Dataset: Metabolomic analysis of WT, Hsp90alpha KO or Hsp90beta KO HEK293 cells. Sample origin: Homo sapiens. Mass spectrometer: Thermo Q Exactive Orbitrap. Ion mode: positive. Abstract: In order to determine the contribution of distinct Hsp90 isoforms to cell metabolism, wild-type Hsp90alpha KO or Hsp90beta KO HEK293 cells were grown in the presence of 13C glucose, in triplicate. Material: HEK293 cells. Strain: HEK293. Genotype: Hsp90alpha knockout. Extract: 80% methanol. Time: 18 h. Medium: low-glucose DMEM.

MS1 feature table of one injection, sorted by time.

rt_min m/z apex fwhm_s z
20.17 152.070 3.6e4 13 -
20.17 155.045 3.6e4 13 -
20.17 151.061 3.6e4 4 -
20.17 162.076 3.6e4 8 -
20.17 199.071 3.6e4 12 -
20.17 168.065 3.6e4 4 -
20.17 124.103 3.6e4 13 -
20.17 131.045 3.5e4 9 -
20.17 154.086 3.5e4 4 -
20.17 141.102 3.5e4 13 -
20.17 173.092 3.4e4 8 -
20.17 124.067 3.4e4 4 -
20.17 175.071 3.4e4 9 -
20.17 198.087 3.4e4 9 -
20.17 158.012 3.3e4 8 -
20.17 241.049 3.3e4 5 -
20.17 183.076 3.2e4 15 -
20.17 177.113 3.2e4 8 -
20.17 193.108 3.2e4 8 -
20.17 159.065 3.2e4 8 -
20.17 142.948 3.1e4 5 -
20.17 184.108 3.1e4 15 -
20.17 248.763 3.1e4 13 -
20.17 183.087 3.1e4 4 -
20.17 153.102 3.0e4 15 -
20.17 192.124 3.0e4 4 -
20.17 143.070 2.9e4 16 -
20.17 179.129 2.9e4 8 -
20.17 133.097 2.9e4 8 -
21.04 123.079 5.8e4 12 -
21.04 124.087 3.8e4 12 -
